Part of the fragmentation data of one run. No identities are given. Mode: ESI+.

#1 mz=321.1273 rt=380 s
277.096 / 100
321.126 / 98
233.070 / 91
189.043 / 57
303.137 / 25
145.017 / 15
303.114 / 14
203.059 / 8
255.843 / 7
270.853 / 6
182.998 / 6
284.905 / 5
215.055 / 5
150.060 / 4
302.886 / 4

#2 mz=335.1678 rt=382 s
303.143 / 100
335.167 / 35
233.072 / 25
317.090 / 8
214.913 / 7
230.813 / 7
289.009 / 6
289.328 / 5
271.023 / 5
261.896 / 5
130.054 / 5
159.033 / 5
298.835 / 5
252.884 / 5
290.806 / 4
251.842 / 4

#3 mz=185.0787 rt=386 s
136.985 / 100
120.953 / 59
122.968 / 47
136.933 / 29
152.978 / 26
153.012 / 22
80.947 / 19
110.960 / 17
166.999 / 17
88.952 / 16
102.939 / 13
154.961 / 12
84.959 / 10
123.011 / 10
107.081 / 10
167.065 / 10
135.030 / 9
58.963 / 8

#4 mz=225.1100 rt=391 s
225.108 / 100
88.980 / 39
192.933 / 19
160.940 / 19
116.068 / 18
100.076 / 17
180.981 / 17
80.050 / 12
206.943 / 9
86.950 / 9
188.941 / 6
189.893 / 4
80.061 / 3
89.030 / 2

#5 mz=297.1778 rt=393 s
297.179 / 100
237.074 / 4
209.078 / 3
279.870 / 3
253.153 / 3
191.066 / 3
221.039 / 2
237.105 / 2
265.152 / 2
278.857 / 2
264.965 / 2
278.946 / 2
260.892 / 2
136.060 / 2
264.898 / 1
251.021 / 1
232.827 / 1
264.841 / 1

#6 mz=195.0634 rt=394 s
84.961 / 100
148.958 / 38
140.997 / 23
131.910 / 19
138.907 / 17
147.020 / 15
114.962 / 15
144.937 / 13
144.991 / 13
118.981 / 9
142.948 / 8
162.992 / 8
130.946 / 7
126.966 / 6
130.068 / 5
174.975 / 5
122.974 / 4
150.088 / 4

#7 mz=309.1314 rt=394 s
309.134 / 100
258.917 / 16
132.079 / 13
244.909 / 13
219.895 / 13
186.097 / 12
291.115 / 12
237.855 / 10
226.958 / 9
265.069 / 9
69.069 / 8
251.085 / 8
84.960 / 8
172.922 / 8
272.969 / 8
108.956 / 7
220.879 / 6
175.054 / 6

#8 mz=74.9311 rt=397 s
74.931 / 100
65.977 / 13

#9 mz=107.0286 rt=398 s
74.931 / 100
59.007 / 32
75.002 / 31
89.019 / 20
77.016 / 11
79.054 / 7
77.926 / 6
88.957 / 6

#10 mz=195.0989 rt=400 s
84.960 / 100
148.958 / 17
58.066 / 12
192.938 / 8
162.954 / 6
150.955 / 6
135.046 / 6
162.934 / 5
152.130 / 5
176.953 / 4

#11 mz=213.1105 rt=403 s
213.110 / 100
84.960 / 72
163.019 / 29
148.958 / 21
195.023 / 17
162.974 / 16
144.967 / 15
118.993 / 15
107.067 / 14
162.935 / 13
137.028 / 12
177.102 / 11
136.931 / 11
148.943 / 11
149.002 / 9
133.002 / 7
134.965 / 6
134.938 / 5

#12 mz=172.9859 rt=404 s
172.986 / 100
154.975 / 36
164.042 / 8
114.035 / 8
141.002 / 6
83.020 / 6
121.949 / 6
136.928 / 5
113.056 / 5
96.995 / 5
157.058 / 4
97.064 / 4
140.952 / 3
155.075 / 3
138.921 / 2

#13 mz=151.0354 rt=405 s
103.014 / 100
119.011 / 69
88.998 / 48
84.960 / 29
133.024 / 27
76.997 / 23
75.001 / 19
122.945 / 17
86.955 / 12
105.003 / 11
93.001 / 9
132.944 / 8
73.075 / 7
121.010 / 7
108.960 / 6
86.964 / 6
107.082 / 4

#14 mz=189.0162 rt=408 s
84.958 / 100
122.968 / 82
85.024 / 79
143.039 / 75
156.941 / 74
90.903 / 66
129.012 / 66
114.919 / 66
55.052 / 45
97.029 / 41
56.965 / 33
140.965 / 30
119.064 / 26
79.961 / 16
112.971 / 14
138.975 / 9
77.097 / 8
170.971 / 8

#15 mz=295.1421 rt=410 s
162.039 / 100
120.081 / 25
84.043 / 18
204.981 / 13
88.023 / 13
220.890 / 13
149.058 / 10
230.935 / 10
207.094 / 8
186.084 / 7
230.156 / 6
199.970 / 6
83.020 / 6
132.974 / 6
177.101 / 5
132.988 / 5
131.051 / 4

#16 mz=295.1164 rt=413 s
295.117 / 100
162.041 / 71
244.967 / 20
226.960 / 15
267.999 / 13
207.102 / 13
84.044 / 12
234.980 / 12
185.022 / 10
244.926 / 10
131.047 / 10
224.905 / 9
244.994 / 9
198.932 / 9
259.092 / 7
212.943 / 7
230.843 / 7
143.097 / 5

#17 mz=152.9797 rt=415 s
152.983 / 100
120.978 / 79
88.953 / 37
135.022 / 30
143.973 / 28
88.977 / 27
121.003 / 23
136.928 / 16
87.957 / 9
134.946 / 9
102.969 / 8
121.044 / 7
124.963 / 4

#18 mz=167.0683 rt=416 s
88.954 / 100
149.023 / 59
105.010 / 56
120.954 / 56
135.022 / 37
108.971 / 31
138.965 / 26
148.999 / 25
104.949 / 24
106.975 / 22
116.996 / 22
95.061 / 22
148.948 / 21
74.998 / 20
123.114 / 17
84.959 / 13
74.929 / 12
55.982 / 12

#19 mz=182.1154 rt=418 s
182.116 / 100
164.056 / 4
151.923 / 3
136.930 / 3
164.014 / 2
166.197 / 1
143.115 / 1
100.988 / 1

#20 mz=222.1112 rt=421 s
222.110 / 100
203.888 / 11
178.964 / 6
156.924 / 3
190.027 / 3
190.010 / 1

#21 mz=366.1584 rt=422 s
366.160 / 100
145.017 / 27
234.074 / 20
288.008 / 19
324.765 / 19
233.065 / 18
186.888 / 17
298.723 / 16
156.079 / 16
314.848 / 15
322.127 / 15
227.818 / 14
182.079 / 12
120.078 / 11
242.919 / 10
337.171 / 9
300.830 / 8
243.008 / 8

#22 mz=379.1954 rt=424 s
379.193 / 100
347.169 / 66
244.939 / 7
233.066 / 6
277.095 / 6
87.053 / 6
197.043 / 6
278.850 / 5
154.999 / 4
105.056 / 4
343.216 / 4
187.063 / 4
280.908 / 4
348.172 / 4
286.936 / 3
335.130 / 3
299.217 / 3
360.118 / 3

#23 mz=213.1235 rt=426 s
213.124 / 100
180.949 / 18
195.882 / 10
195.110 / 4
162.937 / 4
197.020 / 4
204.929 / 4
194.968 / 3
195.985 / 3
204.010 / 3
194.986 / 3
79.053 / 2
181.936 / 2
82.944 / 2
177.031 / 2
197.086 / 1
194.940 / 1
181.959 / 1

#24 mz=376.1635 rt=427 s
304.143 / 100
376.165 / 48
228.058 / 23
273.842 / 13
84.080 / 10
187.064 / 9
288.146 / 9
358.149 / 8
312.009 / 8
271.186 / 8
237.975 / 7
306.889 / 7
293.356 / 6
327.006 / 6
295.144 / 6
129.020 / 6
337.044 / 5
120.079 / 5

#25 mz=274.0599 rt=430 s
200.061 / 100
84.962 / 90
156.034 / 80
205.083 / 59
144.006 / 58
256.193 / 58
184.894 / 57
110.069 / 55
109.062 / 53
239.094 / 49
226.955 / 47
181.143 / 45
140.111 / 43
206.875 / 37
228.927 / 35
221.097 / 34
111.078 / 32
180.954 / 31

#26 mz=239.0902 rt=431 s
239.089 / 100
206.886 / 15
222.911 / 9
204.899 / 8
207.059 / 7
213.930 / 6
220.953 / 5
221.076 / 4
132.983 / 3
85.100 / 3
206.953 / 2
222.161 / 2
220.895 / 1
204.928 / 1
213.961 / 1

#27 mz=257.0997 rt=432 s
257.100 / 100
224.917 / 11
224.965 / 10
240.910 / 9
224.884 / 7
101.007 / 6
231.869 / 5
71.085 / 4
239.847 / 4
192.883 / 3
206.884 / 2
220.884 / 2
225.040 / 2
238.981 / 2
238.911 / 2
198.033 / 2
249.012 / 1
240.968 / 1

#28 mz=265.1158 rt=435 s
235.075 / 100
170.994 / 89
242.081 / 82
181.981 / 66
88.948 / 56
179.203 / 46
208.979 / 31
186.985 / 30
152.029 / 28
187.021 / 28
206.997 / 25
202.959 / 21
179.178 / 20
180.157 / 4

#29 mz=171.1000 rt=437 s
171.099 / 100
122.968 / 53
152.981 / 30
138.963 / 14
121.070 / 5
121.121 / 3

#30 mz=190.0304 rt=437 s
75.025 / 100
84.961 / 76
148.913 / 60
160.940 / 48
145.013 / 36
172.999 / 28
136.928 / 26
84.077 / 23
121.955 / 21
103.975 / 12
160.042 / 11
153.998 / 9

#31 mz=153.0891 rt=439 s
88.953 / 100
121.004 / 70
119.014 / 40
122.970 / 32
119.942 / 31
77.016 / 29
76.997 / 28
135.021 / 22
105.020 / 20
90.992 / 19
102.940 / 18
72.984 / 17
90.966 / 16
116.932 / 15
59.007 / 15
82.962 / 13
78.926 / 11
111.949 / 10

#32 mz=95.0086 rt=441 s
95.010 / 100
92.993 / 25
67.058 / 6
74.999 / 2
82.110 / 1

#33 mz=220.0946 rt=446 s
165.049 / 100
220.091 / 95
187.896 / 83
111.043 / 67
182.070 / 65
84.960 / 53
173.966 / 49
175.888 / 44
82.980 / 36
204.079 / 33
157.928 / 30
104.067 / 27
189.039 / 26
203.937 / 21
88.076 / 7

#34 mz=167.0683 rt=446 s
120.953 / 100
84.959 / 87
88.954 / 32
74.931 / 22
103.006 / 21
105.007 / 20
102.941 / 19
72.987 / 18
116.962 / 18
88.970 / 17
148.954 / 17
134.944 / 16
116.930 / 15
124.006 / 15
104.966 / 14
85.943 / 14
107.084 / 13
122.967 / 11

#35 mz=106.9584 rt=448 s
77.019 / 100
74.931 / 91
106.959 / 59
97.958 / 26
105.013 / 25
92.985 / 13
90.943 / 13
84.960 / 12
100.972 / 10
62.980 / 6
89.019 / 6

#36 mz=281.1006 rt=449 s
281.101 / 100
230.957 / 49
223.093 / 43
212.943 / 39
198.931 / 25
226.959 / 17
89.060 / 17
216.942 / 17
73.030 / 17
208.128 / 16
230.911 / 16
185.046 / 16
184.829 / 15
191.151 / 14
90.976 / 14
213.011 / 13
84.960 / 13
201.078 / 11

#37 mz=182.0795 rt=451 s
135.936 / 100
138.077 / 58
178.029 / 49
53.036 / 31
136.927 / 31
118.923 / 26

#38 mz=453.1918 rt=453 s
453.192 / 100
435.169 / 33
393.211 / 12
111.044 / 9
361.788 / 9
289.127 / 7
421.200 / 6
421.158 / 6
435.214 / 6
258.159 / 6
147.072 / 6
287.126 / 6
362.775 / 5
231.080 / 5
233.067 / 5
416.168 / 4
171.148 / 4
388.860 / 4

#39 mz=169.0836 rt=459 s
136.932 / 100
169.083 / 70
151.036 / 29
137.020 / 19
118.919 / 12
136.969 / 12
151.110 / 7
123.119 / 7
123.003 / 6
107.082 / 6
141.004 / 5
118.966 / 5
140.960 / 5
133.036 / 4

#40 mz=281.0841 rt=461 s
281.085 / 100
249.139 / 11
262.985 / 11
263.074 / 11
248.967 / 10
263.008 / 9
263.966 / 7
235.097 / 6
230.959 / 6
262.912 / 4
248.990 / 4
230.910 / 4
233.060 / 3
176.975 / 3
248.924 / 2
221.039 / 2
263.999 / 1

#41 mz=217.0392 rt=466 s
84.960 / 100
56.965 / 44
125.026 / 22
143.036 / 19
125.046 / 18
153.021 / 13
148.959 / 9
109.033 / 8
51.941 / 8
141.038 / 7
188.944 / 7
198.984 / 7
156.891 / 6
154.982 / 6
58.953 / 6
150.961 / 6
80.946 / 5
126.948 / 4

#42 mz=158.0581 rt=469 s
84.961 / 100
122.006 / 81
56.057 / 76
57.068 / 62
116.977 / 46
125.939 / 46
82.073 / 33
106.971 / 25
139.984 / 19
93.901 / 17
56.968 / 12
129.103 / 6

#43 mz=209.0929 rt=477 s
166.087 / 100
176.956 / 11
145.103 / 11
121.102 / 9
163.083 / 9
169.914 / 8
177.047 / 6
190.948 / 5
191.068 / 4

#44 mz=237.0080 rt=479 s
204.982 / 100
84.958 / 42
204.888 / 33
160.990 / 32
172.936 / 31
218.935 / 22
190.941 / 17
56.963 / 15
184.053 / 14
196.131 / 11
193.087 / 11
192.937 / 9
73.048 / 7
146.931 / 7
190.998 / 7

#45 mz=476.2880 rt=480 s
159.083 / 100
115.056 / 62
203.108 / 43
247.137 / 12
114.060 / 12
283.100 / 10
180.073 / 9
333.144 / 9
161.105 / 8
438.229 / 8
343.078 / 7
227.064 / 7
202.109 / 7
390.763 / 6
175.095 / 6
147.117 / 6
265.164 / 5
420.956 / 5

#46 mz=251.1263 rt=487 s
193.083 / 100
251.125 / 39
123.039 / 39
204.909 / 29
61.039 / 25
140.917 / 25
204.984 / 23
196.899 / 23
176.957 / 20
187.888 / 19
233.117 / 19
86.097 / 18
186.904 / 17
233.872 / 14
200.922 / 9
207.055 / 8
178.937 / 8
201.011 / 7

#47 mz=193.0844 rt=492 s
84.959 / 100
147.008 / 69
161.015 / 66
133.027 / 51
107.045 / 49
79.052 / 42
100.991 / 40
109.062 / 34
193.083 / 31
175.122 / 28
162.962 / 26
93.012 / 25
132.986 / 24
136.077 / 23
116.972 / 23
103.016 / 20
148.991 / 18
175.071 / 18

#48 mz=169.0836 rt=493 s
136.931 / 100
118.921 / 45
119.009 / 19
90.949 / 18
133.028 / 14
103.010 / 8
104.991 / 8
88.998 / 6
81.069 / 6
81.030 / 6
84.961 / 5
70.978 / 5

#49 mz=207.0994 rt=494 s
84.960 / 100
207.100 / 62
156.972 / 45
189.147 / 21
189.012 / 21
174.937 / 21
174.956 / 20
142.923 / 17
97.946 / 14
139.920 / 14
138.935 / 13
111.011 / 11
142.937 / 9
126.960 / 9
95.084 / 9
186.974 / 9
158.953 / 7
161.204 / 6

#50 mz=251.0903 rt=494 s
251.092 / 100
218.975 / 11
232.908 / 11
177.062 / 10
234.924 / 9
218.898 / 8
204.966 / 7
232.949 / 7
208.858 / 6
175.119 / 5
200.845 / 3
215.175 / 3
123.076 / 3
215.142 / 2
207.245 / 2
218.925 / 2
233.149 / 1
219.007 / 1

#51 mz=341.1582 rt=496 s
341.157 / 100
253.141 / 45
197.080 / 28
133.091 / 24
103.035 / 19
197.044 / 18
59.049 / 16
235.131 / 16
80.949 / 15
193.083 / 15
279.158 / 14
231.007 / 14
305.159 / 13
272.963 / 11
288.861 / 11
167.065 / 10
207.098 / 10
89.056 / 10

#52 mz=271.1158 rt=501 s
252.905 / 100
271.118 / 88
58.961 / 83
220.926 / 82
238.937 / 80
218.095 / 63
133.031 / 58
252.939 / 54
181.070 / 52
117.006 / 45
197.047 / 41
226.906 / 39
224.909 / 36
232.951 / 35
179.039 / 32
206.950 / 27
206.830 / 24
214.943 / 23

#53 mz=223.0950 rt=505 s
84.961 / 100
176.993 / 77
223.094 / 77
168.983 / 73
107.084 / 46
205.060 / 43
148.859 / 40
204.983 / 37
179.090 / 32
140.983 / 26
161.043 / 26
79.014 / 26
192.917 / 23
202.016 / 19
147.082 / 13
190.909 / 12
186.964 / 6
84.998 / 4

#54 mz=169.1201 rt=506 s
136.932 / 100
169.120 / 97
132.982 / 83
118.921 / 53
82.981 / 49
95.082 / 36
150.949 / 28
124.121 / 20
119.010 / 15
150.960 / 11
136.962 / 7
133.026 / 6

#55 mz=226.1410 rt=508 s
194.116 / 100
208.061 / 45
76.037 / 21
150.872 / 14
194.093 / 11
226.138 / 11
145.903 / 10
175.941 / 10
121.036 / 8
182.906 / 7
174.893 / 7
148.955 / 6
190.054 / 5
162.915 / 5
179.140 / 5

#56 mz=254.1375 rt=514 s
254.135 / 100
84.957 / 33
209.963 / 18
192.088 / 18
203.035 / 17
188.932 / 14
174.883 / 10
80.950 / 10
130.889 / 9
235.923 / 8
176.030 / 7
141.033 / 7
204.903 / 7
189.909 / 5
203.987 / 3
159.857 / 3
187.093 / 3
215.071 / 2

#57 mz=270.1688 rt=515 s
238.143 / 100
270.166 / 32
252.946 / 16
209.112 / 13
194.117 / 13
252.904 / 11
232.891 / 10
177.061 / 10
223.065 / 9
214.890 / 8
173.958 / 8
239.089 / 8
210.095 / 7
205.881 / 7
207.065 / 7
252.121 / 6
224.915 / 6
224.098 / 5

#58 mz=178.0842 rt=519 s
91.053 / 100
130.067 / 61
113.982 / 60
116.031 / 48
113.016 / 48
171.063 / 36
150.918 / 34
130.013 / 34
128.911 / 27
119.045 / 21
84.995 / 17
134.075 / 14
133.106 / 9
110.106 / 9
132.062 / 7

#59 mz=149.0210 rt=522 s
116.986 / 100
84.960 / 39
149.018 / 13

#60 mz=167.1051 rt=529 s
104.949 / 100
84.961 / 95
120.953 / 82
134.943 / 65
88.952 / 58
138.966 / 39
102.939 / 32
137.032 / 32
142.912 / 30
145.021 / 30
135.019 / 25
167.105 / 24
105.011 / 22
95.052 / 20
58.941 / 20
116.933 / 17
119.010 / 16
139.930 / 15

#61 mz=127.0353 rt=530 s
127.034 / 100
109.025 / 47
109.101 / 26
95.007 / 20
110.946 / 10
94.945 / 6
108.951 / 5
117.949 / 4
94.973 / 3
107.029 / 3

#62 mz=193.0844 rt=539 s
133.098 / 100
174.996 / 99
193.082 / 98
146.936 / 95
153.020 / 92
84.960 / 91
82.953 / 89
128.950 / 87
56.965 / 85
97.967 / 70
121.100 / 64
162.979 / 59
102.994 / 52
131.006 / 47
174.040 / 38
129.000 / 33
175.044 / 28
147.041 / 21

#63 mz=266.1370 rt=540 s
266.136 / 100
191.878 / 22
216.925 / 16
215.055 / 14
224.965 / 12
234.949 / 9
233.952 / 7
222.127 / 6
59.046 / 6
176.892 / 5
174.912 / 5
248.119 / 3
185.892 / 3
80.943 / 3
191.011 / 2
176.061 / 2
233.899 / 2
83.020 / 2

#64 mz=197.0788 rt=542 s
84.960 / 100
175.080 / 97
178.909 / 76
118.937 / 75
146.893 / 68
149.028 / 51
179.024 / 50
132.905 / 50
179.057 / 41
83.020 / 40
68.983 / 39
150.964 / 25
178.975 / 21
179.103 / 13
146.960 / 10
142.085 / 8
147.097 / 5

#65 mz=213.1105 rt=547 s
195.031 / 100
153.022 / 28
139.004 / 25
107.069 / 24
134.941 / 18
98.067 / 18
95.083 / 15
194.913 / 13
195.099 / 13
117.004 / 7

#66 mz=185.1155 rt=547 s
84.960 / 100
134.946 / 100
185.113 / 74
152.978 / 70
136.987 / 67
86.095 / 62
148.956 / 21
153.027 / 17
110.955 / 9
89.984 / 7
137.015 / 6
135.001 / 5

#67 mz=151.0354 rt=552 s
103.014 / 100
133.024 / 38
86.963 / 32
84.960 / 30
103.948 / 19
82.006 / 13
88.998 / 11
85.960 / 9
118.966 / 8
88.912 / 8
83.007 / 8
121.009 / 7
74.991 / 7
60.984 / 6
102.967 / 5
75.003 / 4
88.965 / 4
73.003 / 4

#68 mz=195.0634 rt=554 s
84.959 / 100
162.953 / 31
154.963 / 18
149.980 / 16
130.951 / 16
119.083 / 9
151.059 / 9
116.962 / 8
176.963 / 7
130.964 / 6
147.009 / 6
131.040 / 5
123.115 / 5
176.938 / 4

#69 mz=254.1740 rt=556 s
200.995 / 100
148.020 / 62
111.079 / 61
208.118 / 59
208.071 / 56
84.960 / 53
223.096 / 49
97.002 / 44
110.101 / 43
187.888 / 36
175.956 / 33
221.957 / 31
138.075 / 26
151.037 / 24
194.089 / 22
177.073 / 14
54.974 / 11
215.944 / 10

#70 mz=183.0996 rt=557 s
136.931 / 100
84.958 / 96
118.967 / 50
150.990 / 46
133.026 / 46
132.903 / 45
119.010 / 33
61.039 / 31
132.978 / 23
107.085 / 22
137.101 / 21
153.060 / 18
55.052 / 14
164.942 / 12
108.959 / 11
69.036 / 9
120.946 / 9
97.063 / 8

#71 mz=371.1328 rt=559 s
371.131 / 100
226.980 / 15
105.035 / 14
214.919 / 13
322.652 / 10
354.024 / 10
123.041 / 9
251.073 / 6
189.013 / 6
302.907 / 6
225.070 / 6
213.977 / 5
339.273 / 5
275.722 / 5
353.175 / 5
243.071 / 5
155.073 / 5
307.107 / 5

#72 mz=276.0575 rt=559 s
276.061 / 100
266.884 / 10
214.001 / 10
244.027 / 8
234.896 / 6
242.984 / 5
258.026 / 4
100.060 / 3
214.050 / 3
259.927 / 3
62.011 / 2
243.943 / 2
214.067 / 2
220.018 / 1

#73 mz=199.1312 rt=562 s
199.132 / 100
124.940 / 17
68.963 / 17
121.097 / 16
134.940 / 16
74.032 / 9
84.957 / 9
150.961 / 4
137.908 / 4
123.117 / 3
181.052 / 3
135.000 / 1
124.977 / 1

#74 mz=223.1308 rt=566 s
146.957 / 100
142.928 / 88
175.050 / 86
84.954 / 80
204.980 / 75
223.128 / 61
174.967 / 56
119.083 / 45
83.012 / 44
204.900 / 42
167.994 / 39
155.026 / 35
180.100 / 32
205.077 / 30
173.004 / 27
178.978 / 24
190.826 / 16
146.161 / 14

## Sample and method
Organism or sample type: Mus musculus
Mass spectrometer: 6545 Q-TOF LC/MS
Latitude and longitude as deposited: 40.00 N, 83.02 W
Treatment: untreated
Extract: chloroform-methanol-water (1:3:1)
Health: healthy
Material: bronchoalveolar lavage fluid
Dataset: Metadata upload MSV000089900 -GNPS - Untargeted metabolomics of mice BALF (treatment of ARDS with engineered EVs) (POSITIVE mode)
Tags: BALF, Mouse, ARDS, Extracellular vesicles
